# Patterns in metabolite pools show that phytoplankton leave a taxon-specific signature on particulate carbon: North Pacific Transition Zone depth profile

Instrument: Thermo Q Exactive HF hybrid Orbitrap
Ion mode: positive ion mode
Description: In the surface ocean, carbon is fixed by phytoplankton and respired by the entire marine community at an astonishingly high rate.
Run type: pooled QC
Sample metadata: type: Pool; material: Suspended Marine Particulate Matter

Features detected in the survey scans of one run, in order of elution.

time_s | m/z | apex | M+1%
3 | 153.127 | 3.2e5 | 12
3 | 83.050 | 3.2e5 | -
3 | 111.044 | 3.1e5 | -
3 | 145.122 | 3.0e5 | -
3 | 105.070 | 2.9e5 | -
3 | 125.096 | 2.9e5 | -
3 | 143.107 | 2.9e5 | -
3 | 109.065 | 2.8e5 | 6
3 | 137.060 | 2.8e5 | 8
3 | 153.055 | 2.7e5 | -
3 | 127.112 | 2.7e5 | -
3 | 225.061 | 2.6e5 | -
3 | 355.070 | 2.5e5 | -
3 | 97.102 | 2.5e5 | -
3 | 119.086 | 2.5e5 | -
3 | 125.023 | 2.4e5 | -
3 | 141.091 | 2.4e5 | -
3 | 221.157 | 2.4e5 | -
3 | 115.039 | 2.2e5 | -
3 | 79.055 | 2.2e5 | -
3 | 109.029 | 2.2e5 | -
3 | 159.138 | 2.1e5 | -
3 | 155.107 | 2.0e5 | -
3 | 149.096 | 1.9e5 | -
3 | 157.122 | 1.8e5 | -
3 | 153.091 | 1.7e5 | -
3 | 131.107 | 1.7e5 | -
3 | 129.055 | 1.7e5 | -
3 | 71.086 | 1.7e5 | -
3 | 225.043 | 1.6e5 | -
3 | 129.128 | 1.6e5 | -
3 | 141.127 | 1.6e5 | -
3 | 111.117 | 1.6e5 | -
3 | 167.107 | 1.5e5 | -
3 | 113.024 | 1.4e5 | -
3 | 88.040 | 1.4e5 | -
3 | 137.096 | 1.4e5 | -
3 | 60.053 | 1.4e5 | -
3 | 67.055 | 1.3e5 | -
3 | 121.029 | 1.2e5 | -
3 | 85.102 | 1.2e5 | -
3 | 155.143 | 1.2e5 | -
3 | 139.039 | 1.1e5 | -
3 | 143.070 | 1.1e5 | -
3 | 133.086 | 1.1e5 | -
3 | 163.075 | 1.1e5 | -
3 | 131.070 | 1.1e5 | -
3 | 141.055 | 1.1e5 | -
3 | 127.039 | 1.0e5 | -
3 | 199.169 | 9.3e4 | -
3 | 155.070 | 8.4e4 | -
3 | 69.034 | 8.4e4 | -
3 | 445.120 | 8.4e4 | -
3 | 147.080 | 8.1e4 | -
3 | 161.096 | 8.1e4 | -
3 | 94.042 | 7.9e4 | -
3 | 169.086 | 7.5e4 | -
3 | 171.102 | 6.8e4 | -
3 | 183.102 | 6.3e4 | -
3 | 147.102 | 5.5e4 | -
3 | 185.117 | 5.5e4 | -
3 | 159.065 | 5.4e4 | -
3 | 163.112 | 5.2e4 | -
3 | 171.174 | 5.2e4 | -
3 | 119.107 | 5.2e4 | -
3 | 167.070 | 4.4e4 | -
3 | 181.086 | 3.4e4 | -
4 | 125.060 | 2.2e5 | -
4 | 139.075 | 2.0e5 | -
4 | 149.060 | 1.6e5 | -
4 | 135.044 | 1.4e5 | -
4 | 151.075 | 1.4e5 | -
4 | 133.101 | 1.3e5 | -
4 | 133.065 | 1.3e5 | -
4 | 171.138 | 1.2e5 | -
4 | 105.034 | 1.1e5 | -
4 | 165.091 | 1.0e5 | -
4 | 193.126 | 9.5e4 | -
4 | 157.086 | 9.2e4 | -
4 | 114.055 | 9.1e4 | -
4 | 170.027 | 9.1e4 | -
4 | 147.044 | 7.6e4 | -
4 | 140.034 | 7.5e4 | -
4 | 112.040 | 6.9e4 | -
4 | 149.133 | 6.5e4 | -
4 | 249.185 | 6.4e4 | -
4 | 208.043 | 6.4e4 | -
4 | 185.154 | 6.1e4 | -
4 | 447.347 | 5.7e4 | -
4 | 136.052 | 5.5e4 | -
4 | 181.122 | 5.3e4 | -
4 | 177.055 | 4.7e4 | -
4 | 235.169 | 4.7e4 | -
4 | 130.050 | 4.6e4 | -
4 | 161.060 | 4.4e4 | -
4 | 177.091 | 4.4e4 | -
4 | 183.138 | 4.4e4 | -
4 | 163.148 | 4.1e4 | -
4 | 197.154 | 4.1e4 | -
4 | 177.164 | 3.5e4 | -
